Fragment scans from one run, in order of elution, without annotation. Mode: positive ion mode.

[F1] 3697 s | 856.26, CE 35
785.10 10
767.04 10
640.89 37
622.98 80
605.13 100
604.48 16
587.14 81
586.26 14
569.09 39
521.09 10

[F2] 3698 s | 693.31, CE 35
675.48 100
674.81 36
657.23 85
649.52 30
535.16 30
531.29 63
513.18 52
445.24 39
427.20 26
283.18 80

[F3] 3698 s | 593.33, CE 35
575.34 100
557.24 14
549.45 13
447.33 14
431.30 21
429.08 11
413.21 15
411.23 15
395.24 30
301.19 13

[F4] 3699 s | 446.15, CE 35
428.34 13
410.72 54
392.87 100
375.04 28
356.85 7
283.44 5
248.87 47
231.01 29
230.34 9
212.98 8

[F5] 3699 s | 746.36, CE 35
693.13 100
675.26 33
657.23 29
639.13 25
531.22 44
513.16 31
495.22 13
445.34 30
391.26 18
283.17 36

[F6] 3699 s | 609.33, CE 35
592.21 13
591.29 100
573.26 44
565.36 11
556.35 10
555.29 12
550.49 14
447.23 22
429.34 32
283.37 13

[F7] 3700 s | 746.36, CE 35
693.25 100
675.30 55
657.31 33
639.24 14
553.35 15
531.27 49
513.36 32
445.22 26
283.11 41
255.17 17

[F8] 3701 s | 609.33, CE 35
591.29 100
565.47 14
555.53 12
447.28 25
446.57 14
411.17 20
393.72 11
355.00 12
301.11 18
283.18 18

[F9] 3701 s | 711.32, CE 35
693.33 100
675.52 6
657.44 8
621.21 7
548.79 7
463.18 4
445.36 6
301.16 4
283.12 10
280.98 6

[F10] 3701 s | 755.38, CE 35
737.36 100
711.44 26
710.51 86
700.26 23
607.07 20
593.43 28
537.10 29
451.17 60
289.20 20
279.25 24

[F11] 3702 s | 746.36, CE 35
693.20 100
675.30 36
657.30 33
639.27 22
531.22 51
513.25 36
445.29 19
427.37 17
391.32 15
283.22 37

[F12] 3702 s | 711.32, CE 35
693.29 100
675.23 10
657.28 9
531.24 5
487.16 5
445.21 20
409.22 6
391.41 4
301.06 4
283.28 5

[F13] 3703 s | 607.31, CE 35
591.36 100
590.50 13
573.16 24
565.33 23
447.23 22
411.21 31
393.24 12
283.34 26
267.07 14
228.83 16

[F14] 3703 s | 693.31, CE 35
676.32 100
675.31 45
649.45 57
622.75 56
605.01 77
586.95 45
532.29 80
531.16 94
445.19 51
283.23 69

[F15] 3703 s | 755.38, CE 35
737.24 70
711.42 94
667.75 46
609.15 44
575.16 100
449.06 46
443.16 42
441.23 61
428.86 48
405.30 41

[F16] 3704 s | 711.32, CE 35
693.39 100
692.78 35
675.29 15
657.18 9
548.74 7
531.29 8
445.29 14
409.33 7
373.21 9
301.08 7

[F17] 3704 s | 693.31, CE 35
676.19 100
675.27 89
658.31 55
605.03 63
532.22 48
531.23 98
513.16 64
443.19 43
284.27 43
283.12 80

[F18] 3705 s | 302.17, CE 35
270.14 100
253.05 16
216.10 6

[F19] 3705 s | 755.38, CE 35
737.14 100
710.63 42
709.89 45
601.37 53
575.50 50
530.88 46
458.74 50
449.17 41
429.00 48
387.24 49

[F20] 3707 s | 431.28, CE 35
413.35 100
412.74 12
395.24 59
377.26 20
301.23 14
285.23 40
267.15 15
257.11 22
189.07 18
173.10 13

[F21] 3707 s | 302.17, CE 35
270.15 100
253.04 16
216.03 6

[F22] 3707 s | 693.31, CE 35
676.32 100
675.12 27
604.98 33
532.25 45
531.33 52
514.30 39
513.24 25
284.32 33
283.19 56
255.13 23

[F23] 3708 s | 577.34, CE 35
559.23 100
541.41 25
523.15 16
505.36 11
431.34 21
430.70 14
413.44 15
395.30 35
377.37 8
285.29 11

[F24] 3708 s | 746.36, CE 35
694.29 100
693.14 79
676.18 25
675.23 29
658.33 31
657.08 32
532.23 38
531.09 35
514.30 32
513.34 49

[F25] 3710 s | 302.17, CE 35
270.13 100
253.17 14
216.12 6

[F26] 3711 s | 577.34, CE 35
559.18 100
541.37 52
523.28 20
505.47 8
431.18 50
413.24 38
395.34 31
377.28 19
351.36 8
285.26 15

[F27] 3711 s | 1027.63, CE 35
984.33 48
978.48 34
880.87 100
866.69 50
753.76 29
702.31 83
646.98 43
615.35 31
513.14 50
508.24 30

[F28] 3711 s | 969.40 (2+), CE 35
953.45 100
951.59 13
937.29 60
792.04 11
682.64 38
659.15 20
644.63 25
625.48 12
393.61 38
283.17 11

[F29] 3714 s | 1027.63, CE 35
1009.53 47
995.22 100
904.90 47
805.72 31
701.33 62
613.51 70
609.86 59
598.85 41
395.20 32
299.55 26

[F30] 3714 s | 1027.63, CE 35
996.41 96
952.06 83
866.63 94
848.86 47
706.46 42
617.68 59
588.49 42
555.36 100
546.60 46
455.22 62

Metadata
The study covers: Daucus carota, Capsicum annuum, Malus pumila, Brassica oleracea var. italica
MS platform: LTQ-FT (Thermo Fisher Scientific)
Run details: organism: Capsicum annuum; isolate: KDRI2022_SE62_KP009; tissue: fruit
Title: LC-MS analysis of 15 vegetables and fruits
